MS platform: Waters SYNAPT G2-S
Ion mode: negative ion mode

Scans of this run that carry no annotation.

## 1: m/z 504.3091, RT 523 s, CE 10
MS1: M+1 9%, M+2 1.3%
<masses>174.9542 233.9677 279.2397 280.2490 281.9988 293.2113 300.9049 400.8269 504.3096</masses>
<heights>17.19 14.73 18.75 31.25 13.28 17.19 22.66 38.28 100.00</heights>

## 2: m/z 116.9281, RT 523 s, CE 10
<masses>71.9334 74.9337 78.0262 99.9243 100.9236 112.9481 112.9710 116.9269</masses>
<heights>51.32 64.50 40.82 26.32 30.27 36.87 19.75 100.00</heights>

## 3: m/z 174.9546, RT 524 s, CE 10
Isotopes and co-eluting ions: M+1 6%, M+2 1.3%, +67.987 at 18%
<masses>102.9717</masses>
<heights>100.00</heights>

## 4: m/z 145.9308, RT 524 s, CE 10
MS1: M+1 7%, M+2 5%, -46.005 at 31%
<masses>96.7182 102.9692</masses>
<heights>100.00 56.25</heights>

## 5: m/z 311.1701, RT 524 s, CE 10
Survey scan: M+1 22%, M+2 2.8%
<masses>116.9267 183.0090 185.0071 199.8537 235.9412 245.9285 264.0763 264.9650 311.1703</masses>
<heights>20.76 33.08 26.93 100.00 13.84 10.77 19.23 46.92 96.14</heights>

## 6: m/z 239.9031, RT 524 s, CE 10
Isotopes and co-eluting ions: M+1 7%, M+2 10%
<masses>179.9805 221.8336</masses>
<heights>83.74 100.00</heights>

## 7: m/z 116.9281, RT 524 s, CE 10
<masses>100.9254 116.9271 116.9321</masses>
<heights>96.58 100.00 28.32</heights>

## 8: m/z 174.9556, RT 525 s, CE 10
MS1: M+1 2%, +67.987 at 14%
<masses>86.9769 130.0400 174.9570</masses>
<heights>100.00 47.83 65.23</heights>

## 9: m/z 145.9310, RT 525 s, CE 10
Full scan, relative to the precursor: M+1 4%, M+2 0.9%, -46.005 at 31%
<masses>113.4471</masses>
<heights>100.00</heights>

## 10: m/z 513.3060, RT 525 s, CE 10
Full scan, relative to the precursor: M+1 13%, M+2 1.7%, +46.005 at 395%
<masses>253.0904 277.2102 277.2166 401.8030 449.1072 469.8160 496.7434</masses>
<heights>41.82 69.43 96.73 100.00 47.27 94.53 29.10</heights>

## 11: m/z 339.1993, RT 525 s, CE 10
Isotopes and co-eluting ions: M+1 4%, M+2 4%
<masses>102.9348 183.0221 222.9001 236.8469 339.1976</masses>
<heights>86.96 86.96 73.93 100.00 69.58</heights>

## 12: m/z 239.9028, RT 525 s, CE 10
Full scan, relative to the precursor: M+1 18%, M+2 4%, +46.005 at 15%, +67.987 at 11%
<masses>150.9133 174.9556 209.0675 225.1446</masses>
<heights>50.00 100.00 46.88 100.00</heights>

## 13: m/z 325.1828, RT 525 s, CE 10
<masses>143.8608 144.8639 146.9250 160.9730 197.0256 282.2530 325.1809</masses>
<heights>18.49 10.67 47.66 13.51 26.32 14.23 100.00</heights>

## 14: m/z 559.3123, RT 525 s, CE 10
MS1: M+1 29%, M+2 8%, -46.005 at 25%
<masses>253.0909 266.8475 269.2900 277.2131 277.2230 277.2358 278.2177 286.1534 301.8148 302.6805 513.3071 514.3077 514.3215 514.3314 515.3290 525.4113 559.3130</masses>
<heights>26.61 13.46 5.13 63.53 18.85 5.45 18.27 10.25 31.42 19.87 60.60 15.89 8.66 7.23 6.09 9.94 100.00</heights>

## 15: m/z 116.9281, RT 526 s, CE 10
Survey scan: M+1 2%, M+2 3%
<masses>56.9999 61.0134 65.0704 72.8762 92.0667 98.8901 98.9075 99.9246 100.1374 102.1241 104.0469 107.0471 115.0108 115.0684 116.9283</masses>
<heights>66.11 14.11 14.11 51.12 59.96 20.21 21.02 37.04 36.16 37.04 22.92 74.07 18.52 18.52 100.00</heights>

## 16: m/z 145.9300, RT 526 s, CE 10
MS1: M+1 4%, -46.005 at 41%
<masses>69.0972 93.0365</masses>
<heights>100.00 84.19</heights>

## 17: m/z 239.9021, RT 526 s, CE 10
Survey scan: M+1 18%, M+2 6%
<masses>147.8909 150.9088 150.9150</masses>
<heights>50.88 33.33 100.00</heights>

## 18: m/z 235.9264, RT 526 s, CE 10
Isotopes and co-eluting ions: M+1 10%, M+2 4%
<masses>100.9353 101.9395 124.0267 130.9070 148.9140 149.9228 156.8928 159.8965</masses>
<heights>30.91 100.00 34.52 38.09 91.65 27.39 16.66 22.62</heights>

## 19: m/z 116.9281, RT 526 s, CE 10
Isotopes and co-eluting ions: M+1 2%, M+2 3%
<masses>99.9274 116.9293</masses>
<heights>36.04 100.00</heights>

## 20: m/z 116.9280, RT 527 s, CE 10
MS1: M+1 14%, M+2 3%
<masses>60.0781 67.0224 76.0537 92.9201 98.8531 99.9232 100.9244 116.9281</masses>
<heights>50.54 17.20 32.25 32.18 61.28 34.40 31.08 100.00</heights>

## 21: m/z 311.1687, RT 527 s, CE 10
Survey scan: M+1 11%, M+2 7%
<masses>161.8894 174.9556 183.0137 245.1715 255.0368 267.8754 268.8686 268.9055 269.8661 311.1673</masses>
<heights>54.05 20.53 67.09 12.32 20.53 10.27 12.32 36.28 17.80 100.00</heights>

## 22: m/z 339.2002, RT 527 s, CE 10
<masses>159.9454 176.8624 183.0158 197.0268 199.0732 233.8391 236.7817 242.0390 269.1232 271.0524 339.1967</masses>
<heights>29.76 11.45 35.11 17.55 23.67 22.13 22.13 14.50 19.85 21.37 100.00</heights>

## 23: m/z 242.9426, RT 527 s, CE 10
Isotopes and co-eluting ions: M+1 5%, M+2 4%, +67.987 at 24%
<masses>86.9756 224.8594</masses>
<heights>75.00 100.00</heights>

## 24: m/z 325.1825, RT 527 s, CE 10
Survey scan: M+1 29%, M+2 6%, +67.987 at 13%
<masses>104.9250 152.9216 169.9096 184.0296 190.8597 238.1491 243.8427 325.1825</masses>
<heights>31.74 18.25 13.49 46.02 22.22 13.49 15.87 100.00</heights>

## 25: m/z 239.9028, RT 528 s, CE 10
<masses>130.9680 132.9051 146.9618 149.9113 174.9542 207.8536 224.0619</masses>
<heights>68.73 39.58 54.16 100.00 83.31 60.39 83.31</heights>

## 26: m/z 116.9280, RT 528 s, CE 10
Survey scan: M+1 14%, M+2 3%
<masses>99.9215 99.9262 116.9276</masses>
<heights>21.45 52.69 100.00</heights>

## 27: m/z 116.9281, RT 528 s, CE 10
<masses>60.9004 67.0958 77.9991 79.1015 81.1113 95.9214 99.9256 105.8524 110.0348 116.9272</masses>
<heights>53.03 24.10 16.87 19.27 67.48 100.00 37.35 22.89 44.58 84.33</heights>

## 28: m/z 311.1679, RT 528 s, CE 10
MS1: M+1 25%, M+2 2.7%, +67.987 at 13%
<masses>100.9331 107.6452 311.1702</masses>
<heights>9.08 6.05 100.00</heights>

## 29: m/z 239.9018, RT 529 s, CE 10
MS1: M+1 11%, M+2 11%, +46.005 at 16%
<masses>118.9669 130.9671 146.9609 152.1723 194.9051 225.1714</masses>
<heights>77.34 39.62 49.05 77.34 100.00 43.41</heights>

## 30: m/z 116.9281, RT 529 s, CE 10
<masses>100.9254 116.9274</masses>
<heights>53.47 100.00</heights>

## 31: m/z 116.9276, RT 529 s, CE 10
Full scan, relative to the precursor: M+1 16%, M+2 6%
<masses>50.9636 55.0772 102.8667 109.0630 116.9264</masses>
<heights>48.34 54.98 58.35 54.98 100.00</heights>

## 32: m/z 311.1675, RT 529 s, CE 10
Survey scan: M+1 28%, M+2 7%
<masses>134.8861 156.8897 162.0217 193.9550 200.8802 243.8804 311.1652</masses>
<heights>6.41 15.81 35.03 41.02 12.39 22.22 100.00</heights>

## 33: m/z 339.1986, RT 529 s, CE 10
<masses>100.9247 183.0105 203.8213 299.1470 339.1976</masses>
<heights>19.59 90.14 18.29 26.12 100.00</heights>

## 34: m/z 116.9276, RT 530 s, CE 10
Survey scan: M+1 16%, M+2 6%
<masses>99.9279 116.9253 116.9296</masses>
<heights>87.55 54.54 100.00</heights>

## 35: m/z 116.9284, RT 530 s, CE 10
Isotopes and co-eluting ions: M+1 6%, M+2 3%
<masses>75.8741 82.9891 95.9686 99.9260 99.9295 116.9251 116.9322</masses>
<heights>37.89 28.15 18.12 100.00 24.24 29.25 76.90</heights>

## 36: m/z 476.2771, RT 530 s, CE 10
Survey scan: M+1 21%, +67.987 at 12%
<masses>279.2367 311.8600 326.7568 357.7656 394.7362 430.1298 476.2724 476.2833</masses>
<heights>100.00 19.38 45.73 14.73 36.43 87.60 36.08 67.82</heights>

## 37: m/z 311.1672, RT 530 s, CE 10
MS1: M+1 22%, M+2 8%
<masses>153.0192 183.0109 184.0166 199.8506 225.0058 226.1495 247.8134 263.8276 311.1659 311.1715</masses>
<heights>10.82 13.82 37.87 12.62 12.62 11.40 23.44 15.62 100.00 93.75</heights>

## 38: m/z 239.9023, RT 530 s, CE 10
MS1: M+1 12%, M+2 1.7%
<masses>146.9635 148.9032 149.9067 171.0999 174.9535 181.1624 187.9469</masses>
<heights>29.93 76.66 100.00 25.00 46.66 25.00 31.67</heights>

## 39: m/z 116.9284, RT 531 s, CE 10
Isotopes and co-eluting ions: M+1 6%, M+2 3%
<masses>99.9254 99.9363 116.9265</masses>
<heights>100.00 19.81 23.67</heights>

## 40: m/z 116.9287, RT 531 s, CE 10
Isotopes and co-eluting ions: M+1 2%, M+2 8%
<masses>69.9886 71.0790 72.9509 95.9990 99.9242 99.9293 116.9264</masses>
<heights>8.83 16.82 13.49 21.96 46.39 14.14 100.00</heights>
